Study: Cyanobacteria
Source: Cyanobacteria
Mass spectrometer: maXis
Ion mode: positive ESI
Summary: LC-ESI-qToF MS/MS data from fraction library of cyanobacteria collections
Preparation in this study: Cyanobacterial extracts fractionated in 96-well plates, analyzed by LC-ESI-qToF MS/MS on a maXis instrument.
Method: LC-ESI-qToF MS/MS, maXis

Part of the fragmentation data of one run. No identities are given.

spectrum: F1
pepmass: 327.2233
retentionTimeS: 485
mz_array: [286.3117,325.1531,325.2659,324.6553,125.1426,200.1544,325.2293,226.0425,224.0809,286.2893,159.1273,253.0485,314.8186,295.2075,107.0988,262.1420,254.0904,286.9163,299.0359,305.2523,99.1159,212.1575,263.9139,111.0855,284.2929,310.1327,150.0519,167.1079,172.1101,229.7861,263.1087,112.1220,267.2031,272.1276,311.1639,116.0502]
intensity_array: [100,84,84,81,80,80,79,73,71,68,67,67,65,64,60,60,59,59,59,59,56,56,56,55,55,55,53,53,53,53,53,52,52,52,52,51]

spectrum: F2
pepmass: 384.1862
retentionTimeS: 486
mz_array: [272.0665,121.1038,93.0611,276.0153,286.7916,366.3749,182.1155,295.2793,311.7294,325.2177,345.2495,322.0956,342.3748,345.7970,299.8004,113.8525,306.0386,123.0277,293.9095,306.1396,335.0640,342.0582,100.0732,127.0736,310.3114,301.1493,361.1974,301.0457,105.0736,327.1443,357.8540,305.1619,377.2309,195.0795,231.0126,273.0672]
intensity_array: [100,47,45,45,45,45,44,44,42,42,41,41,39,39,38,38,37,36,36,36,35,34,34,34,34,33,33,30,30,30,30,29,29,28,28,27]

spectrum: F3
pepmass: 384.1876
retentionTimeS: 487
mz_array: [272.0685,273.0722,228.0783,327.2288,278.1155,326.2190]
intensity_array: [100,13,12,5,5,4]

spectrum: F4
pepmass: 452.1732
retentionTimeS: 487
mz_array: [384.1935,385.2001,374.1409,281.1273,128.0626,403.2037,434.7713,397.6819,434.3979,125.0936,287.1320,272.0673,371.2057,421.3484,110.9764,395.1617,105.0715,269.2787,368.0681,313.1188,361.3070,386.7554,169.1105,94.0602,265.1633,296.0594,416.6961,232.0681,255.0087,314.0280,331.1483,313.8694,255.0882,277.1406,386.1974,402.2094]
intensity_array: [100,22,12,12,11,9,9,9,9,8,8,8,8,8,8,8,8,8,8,7,7,7,7,7,7,7,7,7,7,7,7,6,6,6,6,5]

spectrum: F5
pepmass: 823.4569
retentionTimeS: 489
mz_array: [821.4180,461.1859,462.1827,275.1884,434.2276,319.1047,414.2569,502.2630,533.2892,415.2699,226.9576,341.1778,327.1826,390.2267,383.8370,444.2869,465.2384,246.0963,385.2547,499.3058,661.4455,776.7232,205.1198,233.1218,394.1601,735.6487,315.1283,325.1698,158.9648,203.1238,344.1877,399.1981,401.1927,459.2499,234.1142,444.2449]
intensity_array: [100,88,84,83,81,75,74,74,74,70,69,69,65,65,64,64,64,62,62,62,62,61,60,60,60,60,58,58,57,57,57,57,57,57,56,56]

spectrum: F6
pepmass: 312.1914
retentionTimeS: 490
mz_array: [228.1033,312.1960,229.1055,253.1114,115.0168,197.8043,122.0582,187.1531,151.0920,212.1137,150.0907,231.0939,107.9654,180.9514,310.1830,246.1093,230.0986,179.1302,227.1026]
intensity_array: [100,42,12,7,7,6,6,5,5,5,5,5,5,5,5,4,4,4,4]

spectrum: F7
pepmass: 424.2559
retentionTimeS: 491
mz_array: [384.1927,232.1010,288.9201,105.0704,385.2008,317.1508,272.1205,184.0729,421.2212,226.9587,225.1334,342.1423,333.8405,353.9038,189.0227,301.1486,193.0787,312.1964,215.1855,287.0608,381.3192,367.3006,402.1867,229.0984,211.0628,272.0611,106.0754,226.1259,401.4606,220.9338,240.1112,262.0449,377.2457,327.2193,207.9833,232.1479]
intensity_array: [100,18,17,14,12,11,9,8,8,7,7,7,7,7,7,7,7,7,6,6,6,6,6,6,6,6,6,6,6,6,6,6,6,5,5,5]

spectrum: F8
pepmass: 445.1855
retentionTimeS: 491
mz_array: [443.2002,339.1368,340.1382,384.1968,338.1299,226.9539,443.2967,289.1449,442.2303,325.1389,228.0698,352.0628,430.5203,288.1434,263.1355,382.2261,426.2076,443.3349,286.9097,371.8312,397.3131,424.9062,375.1350,399.2076,224.1466,299.9280,341.2637,366.0818,369.2415,425.1893,116.0503,314.1270,334.0296,349.0020,233.1076,314.1764]
intensity_array: [100,93,45,40,36,33,29,24,23,19,19,19,19,18,17,17,16,16,16,16,16,16,15,15,14,14,14,14,14,14,14,14,14,14,13,13]

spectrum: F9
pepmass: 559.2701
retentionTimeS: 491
mz_array: [339.1360,428.2106,340.1444,559.2731,429.2149,413.1895,424.1920,243.1330,430.2227,351.1565,297.1428,195.8308,349.1350,105.0695,337.1877,314.0071,373.1371,391.2157,220.9294,264.0531,135.1118,192.0973,288.9189,298.8846,370.1024,404.2536,426.2133,455.2242,513.3693,517.2365,556.3636,180.9411,319.1255,361.2391,501.2442,557.2731]
intensity_array: [100,40,40,25,19,16,13,10,9,8,7,6,6,6,6,6,6,6,5,5,5,5,5,5,5,5,5,5,5,5,5,5,5,5,5,5]

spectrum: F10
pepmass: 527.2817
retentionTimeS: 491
mz_array: [422.2217,423.2253,337.1566,338.1563,331.1666,184.0409,424.2325,220.9283,425.2403,392.8983,481.2326,344.1670,199.0439,499.2456,138.0307,231.1337,487.3026,243.0751,331.2101,288.1786,411.2864,201.1665,283.9442,332.1723,395.1739,219.1423,388.2141,434.2531,141.0705,396.1992,325.2214,320.8575,422.4320,337.8897,422.9393,379.1119]
intensity_array: [100,51,43,29,26,17,15,14,13,12,11,11,11,11,10,10,10,10,10,10,9,9,9,9,9,9,9,9,9,9,8,8,8,8,8,8]

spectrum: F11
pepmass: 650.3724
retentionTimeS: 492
mz_array: [432.2150,647.4266,269.1881,219.1740,441.1670,220.1776,648.4374,122.0617,434.2141,430.2973,357.1263,384.1991,414.1773,286.3201,368.2512,433.2233,441.2233,231.1186,361.2543,583.2505,648.2578,271.1830,221.1059,340.2021,513.2881,333.1664,336.2266,385.1654,291.2306,359.1542,347.1863,366.2324,270.1876,420.1730,505.1863,375.2430]
intensity_array: [100,50,50,30,26,19,19,16,16,15,15,14,14,14,14,14,13,13,13,13,13,12,12,12,12,12,12,12,11,11,11,11,11,11,11,10]

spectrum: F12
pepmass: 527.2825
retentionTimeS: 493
mz_array: [422.2213,423.2265,424.2292,337.1570,338.1532,425.2393,331.1682,421.2110,454.2079,496.8117,462.8766]
intensity_array: [100,39,19,19,12,7,6,4,4,4,4]

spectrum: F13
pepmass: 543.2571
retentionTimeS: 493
mz_array: [438.1944,439.1956,440.1954,371.1588,520.2264,441.2028,209.1328,389.1820,477.2664,305.1576,339.1323,296.1615,353.1348,437.3178,237.1473,322.1269,506.1962,420.1309,423.1918,505.5650,244.1398,358.2334,216.1235,415.1771,418.1873,206.0589,261.1497,390.3372,400.1891,415.2866,437.1765,443.2015,523.3359,362.9194,264.1299,341.1561]
intensity_array: [100,50,17,9,7,7,6,6,6,5,5,5,5,5,5,5,5,5,5,5,5,5,5,5,5,4,4,4,4,4,4,4,4,4,4,4]

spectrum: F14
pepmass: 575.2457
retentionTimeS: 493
mz_array: [355.1094,444.1799,445.1873,474.3188,575.2466,356.1137,573.4148,357.1080,362.2132,446.1845,573.2909,429.1120,367.1133,354.1094,388.0953,251.0762,488.1538,240.1294,344.8345,347.2557,370.1741,376.2410,149.0464,211.9425,250.1237,414.1850,144.1669,141.0606,174.8015,290.2050,335.1506,335.1105,344.1954,404.6526,413.2248,442.0919]
intensity_array: [100,53,32,22,16,16,16,11,11,10,10,9,9,8,8,8,8,8,8,8,8,8,8,8,8,8,8,7,7,7,7,7,7,7,7,7]

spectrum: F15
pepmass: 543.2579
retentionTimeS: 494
mz_array: [438.1936,439.2006,440.2004,441.1988]
intensity_array: [100,56,13,5]

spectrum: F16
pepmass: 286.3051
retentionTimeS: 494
mz_array: [220.9316,284.2961,212.0468,132.0247,144.0952,284.3339,247.1560,156.0986,203.1722,217.9824,227.1683,269.3042,224.1399,232.0931,131.0843]
intensity_array: [100,86,77,69,65,62,58,56,56,56,51,51,46,46,45]

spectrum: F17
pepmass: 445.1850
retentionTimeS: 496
mz_array: [443.1976,339.1361,338.1274,404.1020,443.3226,442.2347,442.3036,261.9967,372.1896,340.1380,443.1393,220.0477,410.2210,416.2977,160.1631,357.2289,232.0389,365.1414,384.1944,372.7061,393.2055,288.0599,383.2251,426.2111,427.3376,428.6717,339.0059,374.8108,291.0604,382.2209,367.2283,443.4453,166.0828,244.1526,253.1337,306.8954]
intensity_array: [100,64,54,36,26,23,18,18,17,14,14,13,12,12,12,12,12,12,12,11,11,11,11,11,11,11,10,10,10,10,10,10,10,10,10,10]

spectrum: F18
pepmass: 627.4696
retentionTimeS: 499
mz_array: [424.8890,220.9319,610.3138,339.1333,374.2255,444.2388,394.2245,175.1309,406.2484,624.3491,444.1707,447.2211,217.0788,292.9071,304.0780,537.7582,304.1335,175.1493,389.2221,522.0221,278.1287,439.2227,106.0755,263.1398,308.2043,507.6535,560.2846,572.9476,257.1232,378.2363,428.2109,623.8249,131.0527,221.9706,308.1379,364.3281]
intensity_array: [100,67,64,62,61,58,54,52,52,52,50,50,49,49,49,49,48,46,46,46,45,45,44,44,44,44,44,44,43,43,43,43,42,42,42,42]

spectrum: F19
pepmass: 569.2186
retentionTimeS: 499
mz_array: [539.2539,226.9498,566.3718,362.9286,430.9275,461.2006,303.0966,395.2011,325.2139,510.2890,390.7588,260.1510,304.1439,456.1945,305.1270,532.8176,566.3292,317.1497,371.8423,428.2022,174.0921,353.2268,265.0822,345.1917,539.1436,365.0807,254.2084,404.1836,414.2619,541.2482,374.2024,406.6937,550.3939,189.0913,388.1902,179.1224]
intensity_array: [100,61,51,42,42,37,34,34,32,32,31,31,30,30,29,29,29,29,29,29,28,28,27,27,27,27,26,26,26,26,25,25,25,25,25,24]

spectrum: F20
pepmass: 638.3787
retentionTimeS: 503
mz_array: [226.9518,620.3721,638.3827,260.1284,635.2775,430.7797,362.9290,606.9124,144.0213,314.8535,620.8356,636.2963,130.1565,329.1591,279.0929,435.8754,635.8113,376.2431,412.2509,548.8088,620.4390,183.1130,185.0517,422.8976,538.2333,386.2826,242.9164,267.1371,340.1464,590.2733,152.0672,203.1413,224.1015,375.2132,587.4095,436.8523]
intensity_array: [100,90,73,67,61,60,58,55,54,53,52,52,51,51,50,50,48,47,47,47,47,46,46,45,45,44,40,39,39,39,38,38,38,38,38,37]

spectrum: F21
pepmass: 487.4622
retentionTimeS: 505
mz_array: [403.2452,485.3250,404.2498,405.2545,485.2263,367.0458,390.2007,462.8266,200.9492,262.1227,305.1724,372.2035,108.0504,261.1344,465.1904,388.1905,191.1826,218.1023,433.4571,231.1397,323.6512,404.0175,407.1999,173.1168,223.9764,260.1031,330.1533,403.1619,408.1201,264.8654,366.1427,410.2457,460.2014,105.0675,197.1866,400.1823]
intensity_array: [100,51,23,15,9,8,8,8,7,7,7,7,7,7,7,7,7,7,7,7,7,7,7,6,6,6,6,6,6,6,6,6,6,6,6,6]

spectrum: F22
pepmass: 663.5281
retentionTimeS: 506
mz_array: [487.4730,488.4742,451.4532,433.4383,469.4565,434.4454,415.4263,489.4755,452.4527,407.4226,661.4322,470.4665,661.3066]
intensity_array: [100,47,18,18,15,9,8,7,6,5,5,5,5]

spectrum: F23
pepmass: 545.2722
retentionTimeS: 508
mz_array: [439.2047,543.2783,438.2020,440.1967,442.2059,209.0469,477.1719,440.1409,441.2117,438.2514,467.1952,358.1928,254.1038,342.9236,431.1809,445.2091,480.4860,230.0214,366.1577,438.1599,202.0424,297.1768,340.1321,386.4395,427.1981,352.7408,179.0905,333.1560,309.1765,314.0943,392.2238,395.2052,410.8988,438.3141,475.2479,358.2305]
intensity_array: [100,38,37,30,16,13,12,11,11,11,11,11,10,10,10,10,10,9,9,9,9,9,9,9,9,9,8,8,8,8,8,8,8,8,8,8]

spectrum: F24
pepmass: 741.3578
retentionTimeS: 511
mz_array: [741.3679,640.2712,642.2906,226.9456,739.3737,641.2825,635.3147,637.3143,622.2665,344.0998,626.9946,422.1629,523.3228,220.1329,392.2285,582.3989,279.0917,378.2630,419.2955,275.2417,280.1364,143.1008,491.2592,657.2717,237.8284,423.1486,600.1636,738.3678,258.0844,423.9951,636.3145,360.2665,537.0933,644.3000,212.0905,353.2302]
intensity_array: [100,11,9,8,7,7,6,5,4,4,4,4,4,4,4,4,4,4,3,3,3,3,3,3,3,3,3,3,3,3,3,3,3,3,3,3]

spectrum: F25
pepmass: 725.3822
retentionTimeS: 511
mz_array: [725.3925,624.2991,625.3029,626.2984,178.0637,723.3643,158.9789,722.3404,481.2621,298.1447,313.1747,246.1249,354.1921,445.0810,219.1713,177.1672,281.1335,374.0519,407.2337,496.8683,610.2739,243.1118,669.3836,261.1193,454.8412,343.1922,511.2736,722.4672,236.0761,347.2709,525.7979,681.8035,192.0804,454.7732,248.1084,272.1271]
intensity_array: [100,69,48,12,11,11,10,10,9,9,9,9,8,8,8,8,8,8,8,8,8,8,8,8,8,8,8,8,7,7,7,7,7,7,7,7]

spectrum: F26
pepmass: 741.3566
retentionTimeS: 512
mz_array: [641.2787,640.2723,739.3765,535.2260,636.3101,635.3148,637.3097,536.2118,739.3302,591.2604,608.8641,530.2390,537.2328,623.3091,739.4570,676.9383,227.1118,343.2404,530.3167,328.2355,424.1613,181.0854,232.0874,235.1689,546.7393,706.7589,156.0567,537.3427,344.2551,365.8072,556.8934,605.3334,642.2789,387.2534,407.1553,439.1516]
intensity_array: [100,78,51,49,48,41,38,32,31,30,29,28,28,27,26,24,23,23,23,22,22,21,21,21,21,21,21,21,20,20,20,20,20,20,20,20]

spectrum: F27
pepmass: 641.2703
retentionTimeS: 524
mz_array: [536.2110,537.2155,538.2161,539.2168]
intensity_array: [100,43,15,5]

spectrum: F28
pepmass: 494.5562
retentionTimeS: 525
mz_array: [226.9509,288.9254,190.0668,245.1208,192.0833,365.1301,271.3171,166.0778,428.2064,260.1042,419.1986,180.0933,287.1049,394.2720,492.2660,173.1036,242.2781,372.2377,105.0724,276.1408,178.0666,193.0942,196.0398,257.2413,315.1328,135.0886,142.0767,210.1187,270.3201,335.2023,447.2127,239.0056,440.3078,452.1589,461.2947,270.9861]
intensity_array: [100,88,66,66,65,58,57,56,56,54,54,53,52,52,52,51,51,51,49,49,48,48,48,48,48,47,47,46,46,46,46,45,45,45,45,44]

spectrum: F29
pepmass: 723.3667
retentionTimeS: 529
mz_array: [624.2981,618.3079,625.2993,626.3082,533.2407,548.2486,620.3124,527.2556,721.3303,619.3132,534.2506,721.4614,213.9347,547.2411,528.2621,194.0601,624.3593,586.3337,687.4006,465.2775,659.3237,720.8587,253.7702,380.2393,620.2003,398.1693,226.9511,243.1488,270.1769,328.0331,650.3046,227.9579,232.1265,516.2396,713.5994,334.8883]
intensity_array: [100,44,36,28,23,20,20,19,18,14,13,13,12,12,12,11,11,11,10,10,10,10,10,10,10,9,9,9,9,9,9,9,9,9,9,9]

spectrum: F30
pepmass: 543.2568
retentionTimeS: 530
mz_array: [445.1928,540.3478,541.2769,540.8591,373.1145,480.2120]
intensity_array: [100,99,87,81,67,66]

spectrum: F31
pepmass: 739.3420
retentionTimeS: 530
mz_array: [535.2244,635.3114,736.4478,536.2339,640.2615,538.2594,686.9705,254.1550,509.5846,587.8744,634.3211,570.7454,736.4891,473.2205,366.2155,351.1845,689.3825,226.9507,430.1472,531.2396,634.6042,278.1259,398.1947,166.0653,142.0723,178.0908,336.2240,534.2576,556.8478,634.3636,680.2424,735.4910,342.1839,544.2307,625.3184,275.1601]
intensity_array: [100,74,45,43,43,42,42,39,36,36,36,35,33,33,32,31,31,30,30,30,30,30,30,29,28,28,28,28,28,28,28,28,28,28,28,27]

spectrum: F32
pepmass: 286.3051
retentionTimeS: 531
mz_array: [284.2955,284.2259,265.9094]
intensity_array: [100,5,4]

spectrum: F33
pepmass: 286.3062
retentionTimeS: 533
mz_array: [284.2954]
intensity_array: [100]

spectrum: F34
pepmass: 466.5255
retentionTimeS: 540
mz_array: [226.9412,355.2988,429.3237,208.8141,90.9006,161.1017,354.0282,311.9019,267.0563,242.2858]
intensity_array: [100,94,94,90,88,88,84,76,73,65]

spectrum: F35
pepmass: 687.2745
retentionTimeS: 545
mz_array: [685.2948,685.2353,655.2653,656.2639,302.0994,430.9119,374.2137,424.8931,423.2128,685.6755,587.2745,136.0919,524.2157,612.2914,436.2702,441.3354,671.4088,105.0714,367.1519,560.8735,685.7484,373.6787,618.2944,194.0687,271.1595,303.8522,372.1949,651.2751,645.2957,226.9435,381.3077,617.3198,231.0788,295.0771,357.1461,540.9886]
intensity_array: [100,72,71,62,59,58,55,55,52,52,50,49,49,49,48,48,48,47,47,47,47,46,46,45,45,45,45,45,44,43,43,43,42,42,42,42]

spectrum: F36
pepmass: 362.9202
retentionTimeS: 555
mz_array: [226.9500,158.9644,360.2295,361.2362,328.1844,149.0247,302.2649,167.0739,97.9362,339.1922,139.0585,173.0246,229.0047,125.9897,287.1245,303.0959,276.0740,326.1900,247.1309,251.7356,361.1558,224.9570,261.1496,271.8806,314.8416,178.0688,339.9330,361.3042,293.1653,321.2772,360.9769,249.1907,282.9514,294.9502]
intensity_array: [100,34,27,18,15,15,11,10,10,10,9,9,9,9,9,9,9,8,8,8,8,8,7,7,7,7,7,7,7,7,7,7,7,6]

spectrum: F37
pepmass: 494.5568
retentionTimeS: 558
mz_array: [226.9504,492.5446,491.3023,288.9202,294.9705,381.8316,311.0610,437.3032,425.2491,460.2715,166.1696,401.1209,286.1068,475.2810,105.0691,121.1033,239.1372,278.1046,311.1979,356.9046,470.7319,210.1353,222.1093,424.8758,491.8362,167.1948,249.1528,259.1721,355.2409,454.2632,475.4069,491.3773,343.1879,411.2924,491.3420]
intensity_array: [100,91,89,87,75,73,69,69,68,68,65,65,64,64,61,61,61,61,61,61,61,59,57,57,57,56,56,56,56,56,56,56,55,55,55]

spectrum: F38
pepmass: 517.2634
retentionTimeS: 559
mz_array: [435.1920,436.1932,517.2657,225.0512,437.1976,348.1274,288.9178,250.1906,226.9492,256.1246,320.8598,330.1141,430.9192,254.1378,268.1262,341.2072,245.0733,362.9251,411.4583,131.0842,382.8590,430.1676,313.1072,507.7371,241.1078,481.2088,330.1412,355.1472,383.2173,442.3258,275.1520,312.8678,515.3524,192.1351,219.1090,315.0788]
intensity_array: [100,39,38,22,15,14,11,10,10,9,9,9,9,9,9,9,8,8,8,8,8,8,8,8,7,7,7,7,7,7,7,7,7,7,7,7]

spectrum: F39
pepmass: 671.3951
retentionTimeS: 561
mz_array: [531.2487,532.2526,571.2777,501.2389,601.3140,600.3196,306.8910,446.1638,362.9317,502.2404,669.3839,530.2413,636.3416,263.1278,378.9165,430.9078,294.9486,336.9268,442.8834,502.3475,226.9555,572.2806,669.8351,167.0892,367.8682,130.0494,524.2735,531.1862,146.1232,356.2167,534.2563,391.2809,211.1144,431.4066,556.3094,586.2861]
intensity_array: [100,70,44,40,34,33,31,31,30,28,27,26,25,23,23,23,23,23,23,23,22,22,21,21,21,20,20,20,20,20,20,19,19,19,19,19]

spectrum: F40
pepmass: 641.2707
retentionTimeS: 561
mz_array: [641.2783,158.9644,559.7414,459.2479,608.3712,429.3959,438.1624,531.5118,303.1649,431.1710,616.9523,639.2786,366.9413,319.1330,639.3711,302.1470,174.9592,352.8890,216.9520,248.0137,420.8853]
intensity_array: [100,11,8,8,8,7,7,7,7,7,7,7,7,6,6,6,6,6,5,5,5]
